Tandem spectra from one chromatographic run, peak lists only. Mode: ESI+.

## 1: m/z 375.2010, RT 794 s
m/z = 67.055 83.049 95.050 96.053 113.096 115.891 119.086 133.100 135.081 161.092 173.132 175.146 177.131 191.146 201.127 202.128 203.140 219.132 229.119 233.154 241.201 269.193 287.201 288.245 293.197 297.186 315.190 316.197
RelativeIntensity = 14 60 100 10 8 8 12 6 5 5 11 6 5 20 45 9 5 7 6 4 6 4 5 4 5 8 23 9

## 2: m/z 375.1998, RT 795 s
m/z = 67.054 69.068 83.048 95.050 95.086 96.054 113.095 119.084 121.097 133.100 173.132 175.146 177.088 177.129 191.142 201.129 202.132 203.140 213.132 229.120 231.138 233.157 241.209 269.185 297.185 315.195 316.197 333.206
RelativeIntensity = 23 8 69 100 15 10 15 8 8 8 7 13 7 9 23 60 10 8 8 10 7 7 8 8 9 30 11 7

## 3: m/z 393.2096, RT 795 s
m/z = 83.048 95.049 95.088 109.102 113.095 119.088 133.101 173.129 175.149 191.143 192.147 201.130 202.131 203.145 209.154 219.138 220.137 233.153 237.150 251.170 255.160 297.168 298.176 315.191 333.214 375.226 376.260 377.271
RelativeIntensity = 11 55 10 7 9 18 44 18 25 100 8 53 8 17 15 69 9 9 10 10 24 60 12 12 8 7 64 15

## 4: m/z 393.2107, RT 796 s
m/z = 67.053 83.050 95.049 107.087 113.096 119.085 133.104 141.053 163.142 173.129 175.145 191.143 192.148 201.126 202.130 209.151 219.139 220.140 233.153 237.149 247.137 251.164 255.153 297.173 315.201 316.200 376.258 377.262
RelativeIntensity = 12 17 60 9 15 37 42 16 12 20 58 100 20 74 17 20 90 13 11 14 10 22 25 46 14 9 93 16

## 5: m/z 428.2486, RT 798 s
m/z = 95.049 95.084 113.096 119.082 133.098 173.135 175.148 191.140 192.143 193.154 201.127 202.135 219.137 237.151 241.194 245.158 251.167 255.167 269.186 287.197 297.173 298.180 315.191 316.195 323.187 333.208 357.219 375.215
RelativeIntensity = 66 15 77 18 23 13 25 64 18 13 100 13 44 25 14 13 25 21 32 14 83 13 40 15 13 12 12 41

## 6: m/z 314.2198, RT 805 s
m/z = 71.046 81.069 95.086 105.068 119.083 121.099 123.116 131.085 133.104 135.115 145.101 147.114 149.107 159.116 161.131 175.149 177.127 191.178 192.181 201.164 202.174 218.162 219.177 220.186 235.174
RelativeIntensity = 8 7 10 10 10 10 14 6 5 15 19 11 5 15 9 8 6 100 24 19 9 5 50 7 5

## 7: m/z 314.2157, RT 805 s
m/z = 81.070 95.089 97.101 105.070 107.090 109.101 110.113 119.087 121.102 123.118 131.091 135.113 145.098 147.113 149.127 159.125 161.129 175.148 177.167 191.179 192.184 201.169 202.175 219.173 220.171 220.236
RelativeIntensity = 4 9 9 6 11 11 5 5 13 5 4 7 23 17 4 9 22 8 6 100 12 18 8 50 18 7

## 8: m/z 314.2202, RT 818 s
m/z = 69.068 81.069 83.083 93.071 95.087 97.101 105.071 107.085 109.098 119.087 121.102 123.117 133.102 135.117 145.102 147.117 159.116 161.138 163.112 175.148 177.161 191.181 192.181 201.163 202.166 219.174 220.175 237.188
RelativeIntensity = 7 9 10 8 11 5 14 5 11 7 18 19 7 11 23 16 32 8 8 12 5 100 22 43 7 84 9 9

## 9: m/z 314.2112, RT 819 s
m/z = 69.069 81.071 83.087 95.084 97.099 105.072 107.085 109.100 119.085 121.105 123.118 135.118 136.121 145.101 147.117 149.130 159.116 160.116 161.134 175.143 177.144 191.180 192.186 201.166 202.165 219.174 220.176 237.178
RelativeIntensity = 4 4 7 7 5 8 11 9 8 13 11 14 4 13 8 6 22 6 8 8 6 100 12 20 12 61 8 8

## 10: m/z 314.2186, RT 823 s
m/z = 69.071 71.047 81.071 82.073 95.087 105.071 109.103 119.092 119.117 121.104 123.117 135.118 137.096 145.100 146.098 147.116 159.115 161.134 175.142 176.150 191.179 192.185 201.168 219.174 220.180 235.171 236.172 279.202
RelativeIntensity = 6 4 6 4 6 5 7 6 5 7 16 11 6 22 4 8 21 14 10 4 100 18 24 35 11 4 8 4

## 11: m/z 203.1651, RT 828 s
m/z = 67.056 69.068 77.038 79.055 81.070 91.055 93.070 95.086 103.052 105.070 106.075 107.084 107.956 109.101 117.069 119.087 120.089 121.104 131.084 133.103 145.101 146.111 146.142 147.116 160.125 161.144
RelativeIntensity = 11 10 5 16 30 23 28 20 7 100 11 14 5 15 9 88 7 9 10 38 15 6 6 53 12 8

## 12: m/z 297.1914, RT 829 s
m/z = 69.071 71.049 81.070 95.085 105.070 107.088 109.102 119.088 121.101 123.116 131.080 133.099 135.115 145.100 147.117 149.090 149.131 159.116 160.114 161.133 175.147 176.146 177.128 177.159 191.179 192.179 201.165 219.174
RelativeIntensity = 10 8 16 10 18 13 8 11 23 27 9 9 26 32 8 12 9 62 14 16 13 8 12 10 100 13 18 34

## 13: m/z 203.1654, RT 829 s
m/z = 67.054 69.074 79.053 81.070 83.085 91.054 93.072 95.087 105.071 106.073 107.085 108.087 109.104 117.068 119.087 120.089 121.099 123.118 130.119 131.084 133.101 134.106 135.120 145.102 147.117 160.123 161.138
RelativeIntensity = 18 8 14 27 5 24 24 16 100 10 24 5 14 7 69 14 8 7 5 14 33 7 6 15 52 12 7

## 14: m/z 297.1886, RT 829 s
m/z = 69.072 81.070 83.086 95.086 105.073 107.086 109.066 109.099 119.084 121.100 123.116 125.100 133.104 135.120 145.101 147.115 149.133 159.122 160.124 161.130 163.109 175.147 177.168 178.133 191.180 192.183 201.163 219.176
RelativeIntensity = 9 12 17 11 27 15 12 18 20 19 20 8 12 18 40 14 11 34 13 28 10 21 20 8 100 25 36 22

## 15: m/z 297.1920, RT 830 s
m/z = 81.070 83.082 93.070 95.086 97.099 105.071 107.083 109.102 115.042 119.086 121.103 123.114 133.098 135.118 136.141 145.101 147.117 149.133 159.116 160.119 161.133 163.144 175.149 177.163 191.180 192.186 201.166 219.175
RelativeIntensity = 14 7 9 13 9 24 17 12 6 10 18 15 17 28 6 45 15 13 50 9 21 6 24 7 100 13 30 40

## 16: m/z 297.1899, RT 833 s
m/z = 69.072 81.069 83.085 93.069 95.085 105.073 107.086 109.104 119.084 121.069 121.099 123.118 131.083 135.117 145.102 147.120 149.134 150.132 159.118 161.134 175.148 177.121 177.162 191.181 192.183 201.161 219.173 220.180
RelativeIntensity = 7 19 10 7 23 15 21 12 8 5 27 9 18 24 39 9 10 6 33 19 22 8 13 100 18 29 25 12

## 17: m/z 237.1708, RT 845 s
m/z = 69.071 71.048 79.052 81.069 89.059 90.064 93.068 94.072 95.085 97.065 105.069 107.085 109.102 119.087 121.101 123.116 125.094 125.123 133.103 135.082 135.120 147.117 149.131 153.089 159.116 163.111 191.180 201.166
RelativeIntensity = 7 32 12 17 100 7 37 10 23 13 15 41 7 16 28 8 24 7 13 7 9 15 23 7 14 24 8 11

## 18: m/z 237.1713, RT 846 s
m/z = 67.055 69.073 71.049 79.053 81.069 89.058 90.070 91.056 93.071 94.072 95.085 97.061 105.068 107.085 109.101 111.077 119.089 121.101 125.093 133.102 135.080 135.124 147.115 149.130 153.089 159.119 163.119 219.177
RelativeIntensity = 8 9 38 5 25 100 8 7 23 5 11 8 12 28 11 5 7 19 13 13 5 7 11 27 7 10 9 4

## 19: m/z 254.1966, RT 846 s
m/z = 71.049 79.053 81.068 89.059 91.053 93.071 95.084 96.083 97.065 99.082 107.086 109.069 109.100 119.086 121.105 123.115 133.102 135.081 135.112 147.116 149.131 150.136 153.082 180.079 219.192
RelativeIntensity = 28 4 9 100 5 21 5 3 3 4 15 7 4 6 9 3 8 4 6 23 34 5 5 4 4

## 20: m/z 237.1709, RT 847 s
m/z = 69.070 71.048 79.054 81.069 89.059 90.063 91.054 93.070 95.085 105.068 106.079 107.086 109.067 109.104 111.080 119.090 121.100 125.093 131.088 133.099 135.081 135.117 137.097 147.116 149.131 159.114 163.107 175.159
RelativeIntensity = 4 36 3 15 100 5 5 24 9 12 3 19 4 4 4 6 9 8 3 10 8 6 3 10 20 4 5 3

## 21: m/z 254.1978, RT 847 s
m/z = 67.049 71.048 77.037 79.054 81.070 89.060 91.060 93.071 97.063 98.096 105.071 107.085 109.102 119.082 121.109 125.097 133.101 135.079 135.119 137.097 147.123 149.132 150.140 153.089 153.134 159.116 191.180 219.171
RelativeIntensity = 4 47 4 10 8 100 5 24 8 4 7 18 11 5 6 4 9 5 4 4 8 41 6 10 4 4 4 6

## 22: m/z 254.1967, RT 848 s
m/z = 71.050 72.051 81.068 89.059 90.061 91.056 93.070 95.087 97.063 105.072 107.085 109.069 109.102 119.087 121.099 133.100 135.078 147.118 148.120 149.133 153.090 163.107 201.176 219.172
RelativeIntensity = 51 4 14 100 5 3 13 5 6 6 25 4 8 7 18 4 4 17 4 25 11 4 4 5

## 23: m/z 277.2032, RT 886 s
m/z = 67.054 77.037 79.056 81.068 91.053 93.070 95.086 105.067 107.087 109.101 119.083 121.069 121.101 123.108 131.086 133.103 135.116 136.116 145.100 146.102 147.117 149.129 161.132 175.149 189.088 201.166 203.178 221.192
RelativeIntensity = 32 8 56 40 21 100 28 14 36 18 22 7 47 5 7 9 37 6 12 5 13 10 9 5 6 6 19 6

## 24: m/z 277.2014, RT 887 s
m/z = 67.054 71.045 77.038 79.054 81.070 83.082 91.055 93.069 95.085 105.069 105.096 106.079 107.084 108.092 109.108 117.073 119.084 121.101 123.081 123.123 133.099 135.115 143.095 145.096 147.116 160.122 163.106 203.180
RelativeIntensity = 18 6 18 54 27 12 35 100 28 17 5 6 32 8 11 5 6 37 5 5 9 26 5 8 21 5 5 5

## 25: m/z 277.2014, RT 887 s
m/z = 67.055 69.040 69.069 77.038 79.054 81.068 83.048 83.085 91.051 93.070 94.080 95.088 96.095 97.102 105.068 107.086 109.098 119.086 121.103 122.107 127.098 133.100 134.100 135.124 145.099 147.116 203.175 229.734
RelativeIntensity = 16 6 20 13 69 30 6 12 16 100 6 11 6 7 12 49 18 10 33 5 5 11 8 12 13 14 10 6

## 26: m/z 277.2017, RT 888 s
m/z = 67.053 69.071 77.037 79.054 81.068 83.091 91.055 93.070 94.068 95.086 105.071 107.085 108.088 109.099 109.122 111.073 119.084 121.100 123.081 123.136 133.104 135.117 147.114 149.130 159.121 161.138 173.137 203.182
RelativeIntensity = 15 9 27 52 29 6 36 100 6 22 21 35 6 14 6 5 31 56 5 5 6 26 11 7 4 5 4 5

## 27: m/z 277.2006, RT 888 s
m/z = 67.056 69.072 71.046 77.037 79.054 80.058 81.070 91.053 92.057 93.071 95.084 105.045 105.072 107.083 108.095 109.065 109.104 119.091 121.105 122.107 133.102 135.117 145.104 147.115 159.115 175.146 203.170 219.176
RelativeIntensity = 22 11 7 27 71 5 21 29 5 100 15 5 15 27 7 5 11 7 28 9 12 17 11 9 7 5 6 5

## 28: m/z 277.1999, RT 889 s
m/z = 67.054 69.069 73.065 77.037 79.053 81.071 83.084 91.055 92.059 93.070 93.116 94.077 95.088 105.070 107.086 109.100 119.087 121.101 123.119 133.102 135.086 135.117 147.118 149.128 157.100 159.121 161.130 201.162
RelativeIntensity = 19 13 5 6 62 21 8 21 5 100 6 5 20 23 35 15 9 38 6 10 5 32 11 6 6 6 8 5

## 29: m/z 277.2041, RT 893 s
m/z = 67.058 71.049 77.039 79.054 81.070 83.091 91.056 93.070 94.071 95.086 104.076 105.067 107.085 109.099 119.089 121.102 129.069 135.116 145.097 147.114 149.135 161.132 209.142
RelativeIntensity = 10 6 10 48 16 13 23 100 6 28 6 15 44 7 10 26 6 22 9 11 5 10 5

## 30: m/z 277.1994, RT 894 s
m/z = 67.052 69.071 71.052 77.038 79.054 81.069 91.053 93.070 94.072 95.084 105.067 107.087 108.091 109.101 113.079 119.083 121.100 133.097 135.116 145.105 147.129 149.096 149.134 159.119 161.133 191.178 201.157 213.152
RelativeIntensity = 15 6 5 8 67 23 19 100 11 20 15 34 5 11 5 9 25 9 29 5 4 5 6 5 6 4 5 4

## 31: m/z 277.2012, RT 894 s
m/z = 67.055 69.070 70.073 77.039 79.054 79.090 81.070 83.082 91.054 92.056 93.071 94.077 95.085 97.101 103.056 105.068 107.086 108.094 109.100 119.088 121.100 133.104 135.118 145.100 147.117 149.135 191.102 199.106
RelativeIntensity = 18 12 5 13 71 6 33 7 43 5 100 5 24 5 4 10 44 5 11 10 30 11 19 6 5 5 5 5

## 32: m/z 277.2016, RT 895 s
m/z = 67.055 69.071 77.039 79.053 80.066 81.069 82.074 83.084 91.054 93.070 94.073 95.087 96.092 105.069 107.086 108.101 109.102 119.082 121.101 133.099 135.115 145.099 147.114 149.130 171.114 175.145 185.130 201.153
RelativeIntensity = 25 16 18 90 6 35 4 10 32 100 9 27 4 18 40 5 11 9 43 8 31 8 6 10 6 5 4 4

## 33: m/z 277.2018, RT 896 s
m/z = 67.054 69.068 70.078 77.039 79.054 80.057 81.069 83.084 85.064 91.055 93.069 94.073 95.085 105.070 107.084 108.088 109.099 119.083 121.100 122.101 123.136 133.102 135.116 136.122 149.131 161.134 162.126 171.127
RelativeIntensity = 11 9 3 6 60 7 25 6 4 17 100 3 15 7 40 4 11 10 26 3 4 8 28 6 6 3 3 4

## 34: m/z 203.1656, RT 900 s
m/z = 67.054 69.070 79.055 81.069 91.053 93.071 95.086 105.069 106.071 107.083 109.099 117.074 119.087 121.105 123.115 131.084 132.087 133.102 134.097 145.102 146.102 147.120 148.132 155.087 158.099 160.123 161.130 201.178
RelativeIntensity = 12 9 18 13 25 22 18 100 12 6 23 5 38 11 6 21 9 21 6 23 5 66 9 5 5 17 13 5

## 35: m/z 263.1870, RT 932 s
m/z = 67.058 69.067 81.069 83.086 93.071 95.086 96.088 97.100 99.079 105.070 106.078 107.085 109.099 119.086 121.107 123.115 133.098 135.114 137.133 147.119 148.125 149.136 161.132 162.130 165.126 203.179 204.181 221.192
RelativeIntensity = 13 16 31 6 9 53 6 6 8 44 5 17 40 59 7 23 34 10 5 67 6 9 29 5 9 100 26 43

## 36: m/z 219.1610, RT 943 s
m/z = 67.055 71.051 81.071 83.090 91.054 93.070 95.084 97.065 105.070 109.100 111.081 119.089 121.103 123.076 135.082 135.117 135.165 145.100 147.117 149.101 161.097 163.112 164.118 176.117 189.128 190.130 204.152 205.159
RelativeIntensity = 8 6 9 6 6 15 12 29 17 16 60 11 17 11 22 10 7 12 14 8 8 27 6 12 96 12 100 17

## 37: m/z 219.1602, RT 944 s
m/z = 69.078 81.069 93.067 95.088 97.065 105.070 107.087 109.101 111.081 119.083 121.101 123.082 123.118 131.087 135.085 135.114 147.114 149.100 159.116 161.094 163.111 163.145 164.115 189.127 190.129 203.185 204.151 205.151
RelativeIntensity = 4 5 5 5 20 9 6 10 60 6 11 9 5 5 14 9 17 5 6 12 25 7 8 100 11 4 91 17

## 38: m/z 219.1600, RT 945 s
m/z = 67.052 79.055 81.071 93.071 95.086 97.065 105.068 107.085 109.099 111.081 112.085 119.085 121.065 121.099 123.080 135.080 135.114 145.104 147.119 159.113 161.099 162.109 163.111 176.122 189.128 190.131 204.151 205.154
RelativeIntensity = 4 5 6 11 7 26 10 4 13 74 10 10 4 5 5 12 6 5 10 5 7 4 19 6 100 17 89 15

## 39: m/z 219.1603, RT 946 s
m/z = 67.058 93.071 95.084 97.065 105.070 107.084 109.100 111.080 112.082 119.086 121.065 121.101 123.079 133.101 135.081 135.115 137.093 145.102 147.115 159.116 161.096 163.113 164.123 176.118 189.126 190.132 204.150 205.152
RelativeIntensity = 6 8 5 20 10 9 11 74 8 6 4 9 6 4 15 5 4 8 15 9 8 22 7 6 95 10 100 17

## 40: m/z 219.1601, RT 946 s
m/z = 67.053 81.069 91.054 93.070 95.084 97.064 105.070 107.086 109.101 111.081 112.085 119.087 121.102 123.080 123.116 135.080 135.119 145.102 147.117 159.115 161.093 163.113 164.117 177.121 189.129 190.129 204.151 205.154
RelativeIntensity = 7 6 5 9 5 21 8 8 18 77 7 9 13 6 5 16 6 7 15 5 12 21 6 4 80 7 100 16

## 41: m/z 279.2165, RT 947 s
m/z = 65.038 67.055 69.066 79.052 81.070 82.074 83.086 85.067 91.054 93.071 95.086 96.089 97.102 105.070 107.088 109.103 121.103 123.123 131.080 133.102 135.119 137.131 145.103 149.134 159.120 161.130 163.164 164.149
RelativeIntensity = 4 72 6 21 100 5 10 4 5 9 77 5 3 4 7 18 6 6 4 6 7 4 4 3 5 4 4 3

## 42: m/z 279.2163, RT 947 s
m/z = 65.040 67.054 68.056 79.059 81.070 82.073 83.088 91.057 93.071 94.069 95.086 96.088 97.062 97.099 99.089 107.085 109.102 109.146 117.067 121.103 123.116 131.081 135.113 137.135 147.112 149.133 159.118 201.047
RelativeIntensity = 6 82 5 7 94 6 6 4 12 4 100 7 4 6 3 13 23 4 7 11 8 6 8 6 3 5 4 3

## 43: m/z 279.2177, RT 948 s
m/z = 65.039 67.054 68.056 69.069 79.056 80.055 81.070 82.073 83.086 91.052 93.068 95.086 96.090 97.066 105.068 107.082 109.101 109.139 119.089 121.101 123.120 131.089 135.076 135.118 145.109 149.097 149.131 159.113
RelativeIntensity = 4 78 4 11 15 3 100 8 4 5 11 66 8 4 6 11 21 3 5 8 11 3 4 5 5 4 8 4

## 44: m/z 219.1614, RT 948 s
m/z = 67.052 81.069 91.058 93.072 95.084 97.066 105.072 107.082 109.062 109.102 111.081 112.084 119.083 121.101 123.078 135.080 135.115 145.104 147.116 159.115 161.094 163.110 164.118 175.141 189.127 190.131 204.150 205.150
RelativeIntensity = 5 9 5 5 3 25 7 11 4 12 69 5 5 10 5 12 8 5 19 3 9 16 6 4 87 11 100 13

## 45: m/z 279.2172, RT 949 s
m/z = 65.038 67.054 68.058 69.070 70.070 71.048 79.054 81.069 82.073 83.083 85.066 91.055 93.069 95.086 96.089 107.085 109.102 110.104 117.065 119.082 121.098 123.117 131.089 135.116 145.104 150.135 173.132 219.243
RelativeIntensity = 3 89 6 6 3 3 17 100 4 8 3 6 24 96 8 15 27 4 3 3 12 11 3 9 3 3 5 3

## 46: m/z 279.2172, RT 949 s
m/z = 65.036 67.054 68.058 69.073 77.038 79.052 81.070 82.071 83.084 85.067 91.055 93.068 95.085 96.086 107.092 109.101 121.106 123.078 123.119 135.114 137.139 145.100 147.114 149.095 149.130 159.118 163.110 165.086
RelativeIntensity = 5 82 3 3 5 10 100 6 4 6 7 12 84 7 6 21 7 3 11 15 3 3 5 3 4 4 3 3

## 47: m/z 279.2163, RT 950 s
m/z = 65.033 67.054 68.056 69.068 79.055 81.070 82.074 83.046 83.086 85.066 91.055 92.087 93.069 95.085 96.088 105.072 107.088 109.074 109.101 119.087 121.101 123.115 131.088 133.103 135.117 137.132 149.133 159.115
RelativeIntensity = 5 90 7 5 15 97 8 5 4 4 4 4 19 100 7 4 12 4 30 7 12 14 6 4 4 8 4 5

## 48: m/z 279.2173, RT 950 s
m/z = 65.039 67.055 69.071 79.053 80.063 81.071 82.072 85.066 91.057 93.069 94.080 95.051 95.085 96.090 97.060 105.068 107.085 109.101 119.089 121.101 123.116 131.084 135.115 137.132 149.135 151.152 173.130 181.161
RelativeIntensity = 7 90 10 15 4 100 5 5 5 14 4 3 91 5 5 4 9 30 5 5 13 4 4 6 5 4 7 3

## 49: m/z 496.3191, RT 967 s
m/z = 86.108 104.107 105.114 109.065 184.075 184.144 185.080 223.130 258.106
RelativeIntensity = 4 55 5 5 100 6 11 5 5

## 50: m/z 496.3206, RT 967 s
m/z = 104.106 107.071 184.075 185.077 478.458
RelativeIntensity = 85 7 100 10 6

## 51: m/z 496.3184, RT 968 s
m/z = 86.102 104.110 105.106 184.075 184.148 185.075 258.112 313.286 478.371
RelativeIntensity = 4 45 4 100 4 13 8 5 5

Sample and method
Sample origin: Eremophila delisseri
MS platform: micrOTOF-Q II
Sample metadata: phylogenetic clade: h3; material: leaf extract; setting: eremean
Project: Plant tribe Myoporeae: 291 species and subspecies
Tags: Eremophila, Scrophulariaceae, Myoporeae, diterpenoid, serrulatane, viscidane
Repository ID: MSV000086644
